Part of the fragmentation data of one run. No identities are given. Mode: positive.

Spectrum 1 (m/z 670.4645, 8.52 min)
> 117.090 9,
> 123.044 13,
> 137.062 14,
> 209.084 11,
> 211.095 9,
> 237.114 11,
> 295.154 11,
> 351.185 10,
> 603.412 8,
> 670.467 999

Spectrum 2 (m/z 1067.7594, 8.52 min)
> 123.047 7,
> 1067.760 999

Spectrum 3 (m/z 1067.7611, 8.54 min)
> 157.125 18,
> 377.195 6,
> 381.188 6,
> 395.172 6,
> 411.202 7,
> 425.218 5,
> 1057.417 5,
> 1067.760 999

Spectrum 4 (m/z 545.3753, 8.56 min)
> 137.062 6,
> 157.126 6,
> 209.081 6,
> 524.353 24,
> 524.859 7,
> 545.375 999

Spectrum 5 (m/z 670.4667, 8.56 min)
> 115.078 6,
> 117.092 13,
> 123.044 12,
> 195.101 8,
> 221.121 6,
> 253.108 6,
> 307.162 6,
> 333.171 6,
> 667.393 6,
> 670.465 999

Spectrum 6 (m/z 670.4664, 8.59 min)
> 123.042 13,
> 163.074 6,
> 181.088 13,
> 197.081 8,
> 205.086 5,
> 223.101 5,
> 235.134 6,
> 237.114 7,
> 295.154 7,
> 670.465 999

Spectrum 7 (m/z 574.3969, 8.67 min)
> 123.043 20,
> 123.082 10,
> 137.057 13,
> 179.069 13,
> 195.102 11,
> 197.118 9,
> 237.116 14,
> 553.874 21,
> 554.380 8,
> 574.397 999

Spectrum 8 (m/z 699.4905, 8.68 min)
> 117.095 15,
> 123.046 15,
> 137.061 16,
> 163.076 15,
> 197.084 15,
> 242.851 17,
> 281.117 18,
> 341.163 15,
> 697.418 16,
> 699.487 999

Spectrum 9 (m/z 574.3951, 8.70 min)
> 123.045 15,
> 165.054 7,
> 195.101 11,
> 209.089 7,
> 237.117 15,
> 295.156 7,
> 363.182 6,
> 553.370 14,
> 553.873 8,
> 574.396 999

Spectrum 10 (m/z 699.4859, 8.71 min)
> 123.044 16,
> 175.138 6,
> 221.122 7,
> 305.114 8,
> 311.152 18,
> 323.150 8,
> 323.182 7,
> 369.196 7,
> 385.191 7,
> 699.487 999

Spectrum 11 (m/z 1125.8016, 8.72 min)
> 123.045 9,
> 237.115 13,
> 271.114 10,
> 337.165 8,
> 427.205 16,
> 1125.802 999

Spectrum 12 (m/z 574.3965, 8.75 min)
> 123.044 7,
> 157.127 6,
> 181.086 7,
> 553.373 15,
> 553.877 10,
> 554.367 5,
> 574.396 999

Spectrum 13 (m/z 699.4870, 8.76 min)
> 175.140 6,
> 184.893 6,
> 223.100 6,
> 369.193 6,
> 699.487 999

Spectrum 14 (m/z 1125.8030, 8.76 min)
> 137.059 9,
> 157.121 8,
> 1125.804 999

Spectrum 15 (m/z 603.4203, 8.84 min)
> 137.060 27,
> 205.086 16,
> 211.099 23,
> 265.107 19,
> 296.160 16,
> 355.179 29,
> 582.394 40,
> 603.417 999

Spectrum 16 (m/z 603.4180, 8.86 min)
> 209.082 8,
> 237.117 9,
> 295.158 12,
> 582.396 19,
> 582.906 12,
> 583.399 10,
> 600.374 9,
> 600.721 7,
> 601.411 8,
> 603.418 999

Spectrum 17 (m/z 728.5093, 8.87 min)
> 117.093 14,
> 181.086 14,
> 195.102 11,
> 223.097 14,
> 237.114 28,
> 239.093 13,
> 295.156 18,
> 369.193 11,
> 725.498 11,
> 728.508 999

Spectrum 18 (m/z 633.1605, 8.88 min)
> 123.043 26,
> 137.062 43,
> 195.102 34,
> 197.088 35,
> 209.079 22,
> 223.067 33,
> 271.117 23,
> 313.172 23,
> 603.416 34,
> 633.160 999

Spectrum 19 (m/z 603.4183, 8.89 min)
> 157.128 7,
> 197.082 6,
> 582.396 21,
> 582.892 11,
> 601.398 8,
> 603.418 999

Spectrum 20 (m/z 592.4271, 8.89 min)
> 99.083 182,
> 115.078 199,
> 157.125 999,
> 215.167 91,
> 235.135 96,
> 295.187 106,
> 353.240 98,
> 371.248 261,
> 429.288 221,
> 469.319 99

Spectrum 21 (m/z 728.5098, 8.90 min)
> 117.094 14,
> 123.043 13,
> 175.135 8,
> 197.082 9,
> 237.112 11,
> 295.155 9,
> 395.167 8,
> 425.219 8,
> 725.440 12,
> 728.509 999

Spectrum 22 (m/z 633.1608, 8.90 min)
> 223.065 57,
> 251.133 69,
> 295.122 68,
> 301.073 56,
> 311.154 52,
> 357.076 74,
> 603.421 203,
> 603.919 114,
> 631.490 53,
> 633.160 999

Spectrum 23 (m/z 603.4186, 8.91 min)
> 123.044 5,
> 157.127 8,
> 582.396 25,
> 582.895 9,
> 603.419 999

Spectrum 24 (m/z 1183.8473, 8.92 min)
> 197.081 17,
> 369.197 14,
> 1183.848 999

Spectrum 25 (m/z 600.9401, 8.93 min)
> 99.085 291,
> 123.044 273,
> 157.124 562,
> 215.167 230,
> 295.158 255,
> 582.394 999,
> 582.891 997,
> 583.394 225,
> 598.415 465,
> 599.410 241

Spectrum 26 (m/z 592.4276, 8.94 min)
> 99.083 263,
> 115.078 181,
> 157.126 999,
> 215.167 136,
> 295.195 154,
> 353.238 168,
> 371.245 307,
> 411.280 138,
> 429.290 320,
> 545.376 123

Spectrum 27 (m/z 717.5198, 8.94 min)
> 117.093 999,
> 157.126 254,
> 175.138 470,
> 209.085 304,
> 233.178 317,
> 313.207 234,
> 389.256 598,
> 447.298 222,
> 487.334 344,
> 563.392 276

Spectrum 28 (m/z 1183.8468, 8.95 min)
> 157.126 17,
> 164.933 19,
> 209.077 17,
> 283.088 17,
> 339.157 17,
> 1183.849 999

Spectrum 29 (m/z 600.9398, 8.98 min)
> 123.044 999,
> 137.058 800,
> 209.080 546,
> 237.116 656,
> 295.123 453,
> 311.152 726,
> 582.391 909,
> 582.893 659,
> 598.417 968,
> 599.347 453

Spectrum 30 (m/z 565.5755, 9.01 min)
> 281.299 136,
> 282.283 857,
> 283.289 150,
> 295.156 77,
> 299.310 218,
> 309.333 145,
> 310.317 999,
> 311.320 248,
> 327.338 115,
> 565.569 82

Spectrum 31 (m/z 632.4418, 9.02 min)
> 123.085 12,
> 137.062 19,
> 181.087 12,
> 193.088 13,
> 197.083 28,
> 251.132 12,
> 329.160 15,
> 611.415 21,
> 611.915 18,
> 632.441 999

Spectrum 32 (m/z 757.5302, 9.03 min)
> 137.062 41,
> 197.084 27,
> 209.084 23,
> 226.956 22,
> 311.153 19,
> 337.162 23,
> 353.201 20,
> 395.213 19,
> 403.196 18,
> 757.530 999

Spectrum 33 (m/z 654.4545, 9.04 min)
> 123.044 55,
> 181.089 40,
> 211.101 32,
> 237.114 30,
> 251.133 46,
> 267.128 38,
> 281.142 46,
> 295.160 43,
> 323.153 40,
> 654.454 999

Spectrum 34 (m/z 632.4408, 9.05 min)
> 99.082 7,
> 123.047 7,
> 157.128 5,
> 197.083 5,
> 237.118 6,
> 255.125 7,
> 611.419 21,
> 611.913 6,
> 629.412 5,
> 632.441 999

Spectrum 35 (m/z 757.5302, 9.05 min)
> 117.095 10,
> 123.044 20,
> 175.136 10,
> 193.088 12,
> 197.082 16,
> 211.097 13,
> 237.114 23,
> 311.152 10,
> 323.147 12,
> 757.531 999

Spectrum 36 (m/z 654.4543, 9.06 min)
> 123.042 61,
> 237.119 46,
> 251.128 27,
> 267.124 39,
> 295.156 38,
> 311.155 26,
> 367.182 23,
> 381.197 26,
> 633.938 25,
> 654.452 999

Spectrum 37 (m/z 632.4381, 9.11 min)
> 157.126 6,
> 611.417 22,
> 611.917 8,
> 612.414 7,
> 632.438 999

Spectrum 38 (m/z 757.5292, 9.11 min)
> 123.046 9,
> 137.058 7,
> 237.117 8,
> 242.852 6,
> 251.128 8,
> 253.108 6,
> 367.183 6,
> 385.190 7,
> 727.490 6,
> 757.529 999

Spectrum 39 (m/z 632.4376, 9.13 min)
> 295.155 6,
> 611.413 17,
> 611.918 13,
> 632.437 999

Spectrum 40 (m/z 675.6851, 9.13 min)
> 83.088 49,
> 95.086 44,
> 111.118 43,
> 114.092 48,
> 135.118 76,
> 303.308 173,
> 321.319 263,
> 322.320 56,
> 338.346 999,
> 339.350 255

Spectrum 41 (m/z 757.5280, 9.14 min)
> 80.949 5,
> 117.092 10,
> 137.060 8,
> 195.103 6,
> 223.099 6,
> 237.110 6,
> 251.092 6,
> 323.151 7,
> 369.188 7,
> 757.528 999

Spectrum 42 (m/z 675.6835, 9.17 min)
> 83.088 63,
> 97.102 67,
> 121.103 105,
> 198.187 77,
> 255.123 64,
> 303.309 155,
> 311.151 87,
> 321.319 262,
> 338.346 999,
> 339.349 247

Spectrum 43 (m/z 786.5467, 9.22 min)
> 163.074 15,
> 175.132 23,
> 182.087 14,
> 237.110 28,
> 323.148 13,
> 351.180 13,
> 423.205 16,
> 425.217 18,
> 441.215 13,
> 786.546 999

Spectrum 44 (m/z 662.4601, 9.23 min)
> 123.041 26,
> 181.088 22,
> 209.084 19,
> 211.096 22,
> 237.111 20,
> 325.129 21,
> 640.427 40,
> 640.926 41,
> 659.506 19,
> 662.458 999

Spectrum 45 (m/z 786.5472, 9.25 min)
> 117.091 15,
> 123.043 15,
> 175.135 11,
> 184.073 9,
> 197.083 9,
> 233.178 10,
> 237.111 23,
> 323.148 8,
> 425.209 8,
> 786.546 999

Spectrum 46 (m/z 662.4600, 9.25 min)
> 123.042 17,
> 640.428 30,
> 640.935 24,
> 660.944 24,
> 662.460 999

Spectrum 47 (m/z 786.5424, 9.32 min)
> 123.044 18,
> 175.135 7,
> 223.093 9,
> 237.108 8,
> 313.199 7,
> 369.187 7,
> 447.300 9,
> 505.332 7,
> 784.557 6,
> 786.542 999

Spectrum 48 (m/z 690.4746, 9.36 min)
> 123.043 23,
> 137.059 20,
> 157.126 14,
> 181.086 19,
> 271.118 14,
> 367.181 15,
> 669.450 14,
> 688.120 22,
> 688.456 25,
> 690.474 999

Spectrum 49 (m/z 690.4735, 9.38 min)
> 123.043 12,
> 195.099 10,
> 197.080 11,
> 209.078 11,
> 267.122 8,
> 271.117 14,
> 669.453 13,
> 688.124 11,
> 688.455 19,
> 690.474 999

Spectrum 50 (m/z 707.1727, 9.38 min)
> 123.042 37,
> 137.060 31,
> 205.046 24,
> 209.078 26,
> 237.109 25,
> 355.069 23,
> 357.069 51,
> 361.027 30,
> 705.380 25,
> 707.172 999

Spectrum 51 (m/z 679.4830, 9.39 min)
> 99.081 116,
> 157.124 999,
> 179.069 112,
> 179.107 116,
> 215.166 173,
> 251.125 142,
> 371.243 243,
> 429.287 220,
> 487.327 149,
> 677.495 144

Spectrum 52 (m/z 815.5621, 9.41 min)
> 117.092 15,
> 123.042 22,
> 179.102 9,
> 237.111 13,
> 269.142 9,
> 323.150 14,
> 369.190 12,
> 411.230 11,
> 439.232 17,
> 815.562 999

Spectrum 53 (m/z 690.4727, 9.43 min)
> 123.043 6,
> 157.123 9,
> 669.445 10,
> 669.953 8,
> 690.472 999

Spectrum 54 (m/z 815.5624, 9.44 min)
> 123.042 15,
> 175.134 9,
> 181.083 9,
> 197.078 8,
> 233.177 7,
> 251.127 13,
> 267.119 7,
> 367.172 7,
> 813.406 8,
> 815.561 999

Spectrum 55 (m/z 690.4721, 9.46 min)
> 157.122 6,
> 669.450 11,
> 669.953 9,
> 690.472 999

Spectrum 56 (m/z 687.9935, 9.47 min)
> 99.080 349,
> 123.042 424,
> 157.123 646,
> 181.084 449,
> 209.080 330,
> 371.237 333,
> 381.190 269,
> 669.452 999,
> 669.947 738,
> 670.452 251

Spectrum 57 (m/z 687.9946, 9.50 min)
> 123.044 577,
> 157.122 432,
> 195.100 505,
> 197.080 453,
> 209.077 394,
> 237.112 538,
> 311.141 448,
> 329.156 599,
> 669.447 999,
> 669.947 586

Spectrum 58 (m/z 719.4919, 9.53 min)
> 123.042 17,
> 181.084 12,
> 197.082 18,
> 237.112 14,
> 690.463 16,
> 716.814 48,
> 717.144 59,
> 717.480 40,
> 717.804 16,
> 719.493 999

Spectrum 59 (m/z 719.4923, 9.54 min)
> 123.042 15,
> 197.078 11,
> 209.079 12,
> 253.106 9,
> 698.468 12,
> 716.801 33,
> 717.141 25,
> 717.478 18,
> 717.808 10,
> 719.491 999

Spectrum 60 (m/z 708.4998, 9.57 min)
> 81.031 160,
> 99.079 359,
> 123.043 154,
> 157.123 999,
> 237.109 166,
> 255.155 170,
> 353.230 154,
> 371.239 158,
> 429.285 186,
> 487.326 181

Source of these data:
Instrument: maXis
This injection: run type: blank; method: C18 UHPLC, Bruker maXis QTOF, positive mode
Dataset: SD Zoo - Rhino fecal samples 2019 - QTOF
